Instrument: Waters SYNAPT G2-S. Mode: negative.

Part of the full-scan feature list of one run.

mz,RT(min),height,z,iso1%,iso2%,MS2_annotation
179.056,0.76,1.5e5,-,-,-,
300.038,0.76,8.5e3,-,-,-,
124.991,0.76,4.5e3,-,-,-,
101.025,0.76,3.6e3,-,-,-,
191.020,0.85,7.1e5,-,-,-,
111.009,0.85,4.1e5,-,-,-,
167.021,0.85,2.5e5,-,-,-,
254.981,0.85,5.5e4,-,-,-,
173.009,0.85,5.0e4,-,-,-,
129.019,0.85,3.8e4,1,5,-,
243.062,0.85,7.2e3,-,-,-,
147.030,0.85,6.9e3,-,-,-,
130.999,0.85,5.6e3,-,-,-,
124.007,0.85,5.3e3,-,-,-,
133.051,0.85,3.3e3,-,-,-,
125.024,0.85,2.6e3,-,-,-,
115.004,0.85,2.2e3,-,-,-,
216.909,0.91,2.7e4,-,-,-,
175.025,0.91,1.9e4,-,-,-,
113.024,0.91,1.3e4,-,-,-,
194.927,0.91,3.9e3,-,-,-,
218.905,0.91,2.8e3,-,-,-,
227.997,0.99,8.2e4,1,9,-,C8H6NO5S-
310.969,0.99,1.8e4,1,7,-,
347.946,0.99,4.4e3,-,-,-,
430.918,0.99,3.8e3,-,-,-,
341.898,0.99,2.0e3,-,-,-,
405.027,1.04,3.3e4,1,13,-,
332.951,1.04,1.2e4,-,-,-,
427.009,1.04,1.2e4,1,11,-,
435.957,1.04,4.7e3,-,-,-,
442.005,1.04,3.7e3,-,-,-,
421.000,1.04,3.6e3,-,-,-,
348.924,1.04,3.3e3,-,-,-,
220.976,1.04,2.5e3,-,-,-,
218.997,1.10,1.2e4,1,9,-,C7H7O6S-
128.035,1.10,6.5e3,-,-,-,
387.017,1.10,4.2e3,-,-,-,
222.991,1.18,7.3e4,-,-,-,
342.043,1.18,6.2e3,-,-,-,
285.061,1.18,5.9e3,-,-,-,
240.051,1.18,5.7e3,-,-,-,
383.118,1.18,5.7e3,-,-,-,
214.018,1.24,1.7e4,-,-,-,
189.040,1.24,1.1e4,-,-,-,
191.002,1.24,5.5e3,-,-,-,
301.055,1.24,5.0e3,-,-,-,
190.966,1.24,3.1e3,-,-,-,
365.134,1.24,3.0e3,1,27,-,
117.019,1.24,2.7e3,-,-,-,
260.023,1.32,6.0e4,1,9,-,
225.063,1.32,5.3e4,1,10,1,
197.068,1.32,4.6e4,1,10,1,
282.005,1.32,1.9e4,-,-,-,
192.981,1.32,1.5e4,-,-,-,
263.023,1.32,1.1e4,1,11,-,
147.030,1.32,1.0e4,-,-,-,
154.062,1.32,4.1e3,-,-,-,
176.980,1.32,4.1e3,-,-,-,
168.030,1.32,2.6e3,-,-,-,
147.066,1.32,2.5e3,-,-,-,
297.978,1.32,2.5e3,-,-,-,
127.051,1.32,2.3e3,-,-,-,
211.047,1.32,2.2e3,-,-,-,
188.986,1.38,1.4e4,-,-,-,
188.002,1.38,9.8e3,-,-,-,
328.045,1.38,3.4e3,1,19,-,
343.066,1.38,2.9e3,1,15,-,
198.041,1.38,2.7e3,-,-,-,
234.002,1.38,2.5e3,-,-,-,
324.072,1.45,2.4e4,1,13,-,
258.007,1.45,1.1e4,-,-,-,C9H8NO6S-
161.045,1.45,5.9e3,-,-,-,
355.089,1.45,4.1e3,-,-,-,
232.028,1.45,3.8e3,-,-,-,
166.013,1.45,2.2e3,-,-,-,
202.018,1.51,2.4e3,-,-,-,
204.981,1.57,1.7e4,1,9,3,
182.046,1.57,1.6e4,-,-,-,
197.046,1.57,1.2e4,-,-,-,
138.056,1.57,9.5e3,-,-,-,
215.104,1.57,8.1e3,1,14,-,
180.053,1.57,7.3e3,-,-,-,
144.067,1.57,4.5e3,-,-,-,
142.051,1.57,4.3e3,-,-,-,
137.025,1.57,3.1e3,-,-,-,
450.047,1.57,2.4e3,-,-,-,
319.067,1.65,1.5e4,-,-,-,
383.119,1.65,1.2e4,-,-,-,
251.995,1.65,4.6e3,-,-,-,
349.963,1.65,2.3e3,-,-,-,
181.037,1.71,2.1e5,1,6,-,
434.038,1.71,2.2e4,-,-,-,
138.031,1.71,1.2e4,-,-,-,
295.984,1.71,5.4e3,1,9,-,
385.062,1.71,5.1e3,-,-,-,
205.035,1.71,3.9e3,-,-,-,
191.056,1.71,3.8e3,-,-,-,
326.087,1.79,7.5e5,-,-,-,
175.025,1.79,6.3e4,1,6,11,
113.024,1.79,6.0e4,-,-,-,
365.018,1.79,1.4e4,1,13,-,
263.023,1.79,1.1e4,-,-,-,
103.004,1.79,3.8e3,-,-,-,
315.070,1.79,3.1e3,-,-,-,
157.015,1.79,3.0e3,-,-,-,
227.997,1.85,5.6e5,1,8,-,
246.007,1.85,6.4e4,1,9,-,C8H8NO6S-
165.042,1.85,3.8e4,-,-,-,
148.040,1.85,2.5e4,1,8,-,
279.098,1.85,1.9e4,-,-,-,
166.051,1.85,1.7e4,-,-,-,
211.084,1.85,5.8e3,-,-,-,
161.045,1.85,2.5e3,-,-,-,
230.014,1.93,5.1e6,1,10,5,C8H8NO5S-
150.056,1.93,8.0e5,1,7,-,
274.003,1.93,2.3e5,1,9,-,4-Hydroxyhippuric acid sulfate; C9H9NO7S [M-H]-
206.997,1.93,1.5e5,-,-,-,
233.013,1.93,1.0e5,1,10,-,
258.008,1.93,2.1e4,-,-,-,
220.976,1.93,8.9e3,-,-,-,
356.098,1.93,7.2e3,-,-,-,
127.040,1.93,2.8e3,-,-,-,
195.053,1.99,1.2e6,-,-,-,C7H7N4O3-
260.024,1.99,2.5e5,-,-,-,
218.997,1.99,1.4e5,-,-,-,
137.025,1.99,8.9e4,1,8,-,
204.981,1.99,5.6e4,-,-,-,
232.977,1.99,3.5e4,-,-,-,
167.035,1.99,3.1e4,-,-,-,
278.070,1.99,2.7e4,-,-,-,
125.025,1.99,2.0e4,-,-,-,
393.104,1.99,1.4e4,-,-,-,
180.067,1.99,1.4e4,-,-,-,
153.020,1.99,1.3e4,-,-,-,
377.145,1.99,1.3e4,1,19,-,
303.072,1.99,8.8e3,1,18,-,
139.040,1.99,8.7e3,-,-,-,
249.007,1.99,6.1e3,-,-,-,
147.032,1.99,6.0e3,-,-,-,
124.041,1.99,5.7e3,-,-,-,
354.084,1.99,5.2e3,-,-,-,
262.987,1.99,3.5e3,-,-,-,
293.015,1.99,3.5e3,-,-,-,
131.036,1.99,2.3e3,-,-,-,
324.073,2.05,4.4e5,-,-,-,C14H14NO8-
375.130,2.05,1.9e5,1,15,-,C16H23O10-
230.997,2.05,1.8e5,-,-,-,
246.992,2.05,1.7e5,1,8,5,
194.046,2.05,7.4e4,-,-,-,
343.067,2.05,4.5e4,-,-,-,
179.058,2.05,2.6e4,-,-,-,
175.025,2.05,2.0e4,-,-,-,
193.036,2.05,1.8e4,-,-,-,
363.165,2.05,1.4e4,-,-,-,
111.009,2.05,1.2e4,-,-,-,
357.082,2.05,1.2e4,-,-,-,
267.098,2.05,9.8e3,-,-,-,
413.108,2.05,9.5e3,-,-,-,
329.087,2.05,9.1e3,-,-,-,
327.072,2.05,7.9e3,-,-,-,
389.106,2.05,6.9e3,-,-,-,
153.056,2.05,6.4e3,-,-,-,
427.124,2.05,6.0e3,1,30,-,
277.039,2.05,5.6e3,-,-,-,
162.023,2.05,4.8e3,-,-,-,
210.077,2.05,4.5e3,-,-,-,
335.044,2.05,4.1e3,-,-,-,
429.103,2.05,4.0e3,-,-,-,
359.097,2.05,3.8e3,-,-,-,
286.039,2.05,3.6e3,-,-,-,
188.986,2.13,1.1e6,-,-,-,C6H5O5S-
109.030,2.13,1.4e5,-,-,-,
330.029,2.13,4.5e4,-,-,-,
361.150,2.13,4.3e4,1,17,-,
121.030,2.13,3.9e4,1,7,-,
415.160,2.13,1.6e4,-,-,-,
181.051,2.13,1.6e4,-,-,-,
187.007,2.13,1.5e4,-,-,-,
543.134,2.13,1.4e4,-,-,-,
291.054,2.13,1.3e4,-,-,-,
305.033,2.13,9.1e3,-,-,-,
385.113,2.13,6.7e3,1,26,-,
261.087,2.13,6.6e3,-,-,-,
259.028,2.13,5.9e3,-,-,-,
417.175,2.13,4.8e3,-,-,-,
399.092,2.13,3.5e3,-,-,-,
301.129,2.13,3.4e3,-,-,-,
292.086,2.13,3.3e3,-,-,-,
353.087,2.13,2.7e3,-,-,-,
387.129,2.13,2.6e3,-,-,-,
313.056,2.13,2.6e3,-,-,-,
379.160,2.13,2.5e3,-,-,-,
261.007,2.19,1.1e5,1,9,4,
289.038,2.19,8.8e4,1,10,-,
304.085,2.19,6.0e4,-,-,-,
211.061,2.19,4.0e4,-,-,-,
317.033,2.19,3.3e4,-,-,-,
151.040,2.19,2.9e4,1,9,-,
242.996,2.19,2.6e4,-,-,-,
277.002,2.19,2.2e4,-,-,-,
163.040,2.19,1.1e4,-,-,-,
247.028,2.19,9.9e3,-,-,-,
149.061,2.19,9.3e3,-,-,-,
197.046,2.19,8.7e3,-,-,-,
199.097,2.19,6.3e3,-,-,-,
293.123,2.19,5.6e3,-,-,-,
404.199,2.19,5.2e3,-,-,-,
134.037,2.19,5.1e3,-,-,-,
381.082,2.19,4.9e3,-,-,-,
303.144,2.19,4.5e3,-,-,-,
311.021,2.19,4.4e3,-,-,-,
401.144,2.19,4.2e3,-,-,-,
119.051,2.19,3.4e3,-,-,-,
137.061,2.19,3.3e3,-,-,-,
209.082,2.19,2.2e3,-,-,-,
284.023,2.19,2.1e3,-,-,-,
232.029,2.19,2.0e3,-,-,-,
369.081,2.27,2.3e4,-,-,-,
258.991,2.27,2.1e4,-,-,-,
347.170,2.27,1.3e4,-,-,-,
369.027,2.27,1.2e4,-,-,-,
289.002,2.27,1.2e4,-,-,-,
341.086,2.27,1.1e4,-,-,-,
179.035,2.27,6.3e3,-,-,-,
291.017,2.27,5.1e3,-,-,-,
209.045,2.27,4.5e3,-,-,-,
230.103,2.27,2.1e3,-,-,-,
212.003,2.33,4.1e6,1,9,4,Indoxyl sulfate; C8H7NO4S [M-H]-
203.002,2.33,6.3e5,-,-,-,C7H7O5S-
245.012,2.33,5.3e5,1,8,-,
275.023,2.33,1.4e5,1,10,-,
218.996,2.33,1.4e5,-,-,-,C7H7O6S-
371.097,2.33,5.4e4,1,15,-,
123.045,2.33,3.6e4,-,-,-,
165.056,2.33,1.6e4,-,-,-,
270.991,2.33,1.1e4,-,-,-,
383.043,2.33,1.0e4,-,-,-,
108.022,2.33,6.0e3,-,-,-,
135.045,2.33,5.3e3,-,-,-,
191.035,2.33,4.7e3,-,-,-,
161.025,2.33,3.3e3,-,-,-,
159.066,2.33,3.0e3,-,-,-,
145.062,2.41,1.1e6,-,-,-,C5H9N2O3-
132.046,2.41,3.5e4,-,-,-,
128.036,2.41,2.4e4,-,-,-,
273.007,2.41,1.3e4,1,13,-,
306.102,2.41,4.4e3,-,-,-,
417.139,2.41,2.6e3,-,-,-,
399.128,2.41,2.1e3,-,-,-,
178.051,2.47,2.7e6,1,8,-,C9H8NO3-
287.023,2.47,1.0e5,-,-,-,
338.088,2.47,3.4e4,-,-,-,
326.088,2.47,2.5e4,-,-,-,
241.119,2.47,1.9e4,-,-,-,
393.080,2.47,1.5e4,-,-,-,
263.023,2.47,9.6e3,-,-,-,
259.119,2.47,8.3e3,-,-,-,
207.067,2.47,7.4e3,-,-,-,
195.066,2.47,6.6e3,-,-,-,
217.108,2.47,4.3e3,-,-,-,
403.160,2.47,4.1e3,1,21,-,
443.192,2.47,3.5e3,-,-,-,
299.023,2.47,3.5e3,-,-,-,
335.134,2.47,3.3e3,-,-,-,
361.114,2.47,3.1e3,-,-,-,
525.124,2.47,3.0e3,-,-,-,
313.038,2.47,3.0e3,-,-,-,
285.134,2.47,2.9e3,-,-,-,
329.034,2.47,2.8e3,-,-,-,
347.135,2.47,2.5e3,-,-,-,
355.048,2.47,2.3e3,-,-,-,
230.013,2.53,5.1e5,1,7,-,
150.056,2.53,5.8e4,-,-,-,
373.113,2.53,5.7e4,-,-,-,
242.013,2.53,4.7e4,-,-,-,
357.118,2.53,3.4e4,1,17,-,
367.103,2.53,3.2e4,1,20,-,
261.044,2.53,2.9e4,-,-,-,
393.049,2.53,2.3e4,-,-,-,
401.181,2.53,1.6e4,-,-,-,
359.134,2.53,1.4e4,1,20,-,
415.032,2.53,1.3e4,-,-,-,
197.082,2.53,1.2e4,-,-,-,
395.096,2.53,1.1e4,-,-,-,
191.056,2.53,9.7e3,-,-,-,
162.056,2.53,7.4e3,-,-,-,
220.062,2.53,7.2e3,-,-,-,
201.113,2.53,6.0e3,-,-,-,
419.192,2.53,4.9e3,-,-,-,
181.087,2.53,3.4e3,-,-,-,
425.107,2.53,2.6e3,-,-,-,
219.065,2.53,2.4e3,-,-,-,
271.028,2.61,1.8e5,-,-,-,C11H11O6S-
259.028,2.61,6.4e4,-,-,-,
257.012,2.61,3.4e4,-,-,-,
177.056,2.61,1.1e4,-,-,-,
429.212,2.61,8.9e3,1,18,-,
217.018,2.61,5.8e3,-,-,-,
379.101,2.61,5.7e3,-,-,-,
411.092,2.61,4.9e3,-,-,-,
445.207,2.61,4.5e3,-,-,-,
401.144,2.61,4.4e3,-,-,-,
179.072,2.61,3.7e3,-,-,-,
370.060,2.61,3.3e3,-,-,-,
215.129,2.61,2.8e3,-,-,-,
193.035,2.67,4.0e4,-,-,-,
343.139,2.67,3.2e4,1,17,-,C16H23O8-
175.025,2.67,2.0e4,-,-,-,
245.048,2.67,1.9e4,-,-,-,C10H13O5S-
113.025,2.67,1.8e4,-,-,-,
246.992,2.67,1.3e4,-,-,-,
285.007,2.67,7.5e3,-,-,-,
215.092,2.67,5.8e3,-,-,-,
199.098,2.67,5.5e3,-,-,-,
167.035,2.67,5.2e3,-,-,-,
439.124,2.67,3.5e3,-,-,-,
131.036,2.67,3.0e3,-,-,-,
229.017,2.67,3.0e3,-,-,-,
243.124,2.67,2.5e3,-,-,-,
405.176,2.67,2.3e3,-,-,-,
355.103,2.67,2.2e3,-,-,-,
345.155,2.75,7.1e5,1,13,-,C16H25O8-
203.002,2.75,6.5e5,1,6,-,C7H7O5S-
123.045,2.75,6.6e4,1,7,-,
350.087,2.75,3.8e4,-,-,-,
164.072,2.75,4.3e3,-,-,-,
315.017,2.75,4.1e3,-,-,-,
213.077,2.75,4.1e3,-,-,-,
187.097,2.81,1.4e5,-,-,-,
187.008,2.89,7.0e6,1,12,7,
107.050,2.89,7.2e5,1,6,-,
397.001,2.89,2.7e5,1,14,8,
283.081,2.95,3.5e5,-,-,-,
113.024,2.95,3.9e4,1,4,-,
175.025,2.95,2.3e4,-,-,-,
173.081,2.95,9.2e3,-,-,-,
560.081,2.95,4.0e3,-,-,-,
218.996,2.95,3.8e3,-,-,-,
495.220,3.01,6.6e4,-,-,-,
150.055,3.01,6.5e4,-,-,-,
273.006,3.01,4.7e4,1,11,-,
195.065,3.01,1.2e4,-,-,-,
193.050,3.01,1.1e4,-,-,-,
217.017,3.01,1.1e4,-,-,-,
397.148,3.01,4.3e3,-,-,-,
225.076,3.01,2.1e3,-,-,-,
373.113,3.09,2.6e4,-,-,-,
403.196,3.09,2.4e4,1,18,-,
325.092,3.09,2.4e4,-,-,-,
395.095,3.09,1.2e4,-,-,-,
145.062,3.09,1.1e4,-,-,-,
359.133,3.09,9.5e3,1,20,-,
368.080,3.09,5.7e3,-,-,-,
383.096,3.09,4.5e3,-,-,-,
219.064,3.09,3.0e3,-,-,-,
343.048,3.09,2.4e3,-,-,-,
427.121,3.09,2.3e3,-,-,-,
203.129,3.09,2.0e3,-,-,-,
184.098,3.14,2.8e5,-,-,-,
375.128,3.14,3.2e4,1,17,-,
283.027,3.14,3.1e4,1,17,-,
401.141,3.14,2.6e4,-,-,-,
383.132,3.14,1.0e4,-,-,-,
397.110,3.14,8.1e3,1,18,-,
287.150,3.14,5.0e3,-,-,-,
203.072,3.14,4.9e3,-,-,-,
199.097,3.14,4.2e3,-,-,-,
263.103,3.14,4.1e3,1,17,-,
447.222,3.14,4.1e3,-,-,-,
221.079,3.14,3.5e3,-,-,-,
215.092,3.14,2.9e3,-,-,-,
237.075,3.14,2.8e3,-,-,-,
271.028,3.14,2.5e3,-,-,-,
171.103,3.14,2.3e3,-,-,-,
427.196,3.22,3.5e4,1,22,-,
212.002,3.22,1.8e4,1,10,-,
343.139,3.22,1.3e4,1,17,-,
206.082,3.22,1.3e4,-,-,-,
437.108,3.22,1.3e4,-,-,-,
401.180,3.22,1.0e4,1,23,-,
429.211,3.22,8.0e3,1,23,-,
455.154,3.22,7.6e3,-,-,-,
289.038,3.22,5.8e3,-,-,-,
439.123,3.22,5.5e3,-,-,-,
299.022,3.22,3.5e3,-,-,-,
495.182,3.22,3.4e3,-,-,-,
369.082,3.22,3.2e3,-,-,-,
205.050,3.22,2.8e3,-,-,-,
477.135,3.22,2.3e3,-,-,-,
285.007,3.22,2.3e3,-,-,-,
241.108,3.22,2.2e3,-,-,-,
429.136,3.22,2.1e3,-,-,-,
217.108,3.28,3.1e4,-,-,-,
229.017,3.28,2.2e4,-,-,-,
219.123,3.28,1.4e4,-,-,-,
243.124,3.28,1.3e4,-,-,-,
239.090,3.28,9.1e3,-,-,-,
497.237,3.28,6.2e3,-,-,-,
267.134,3.28,5.9e3,1,23,-,
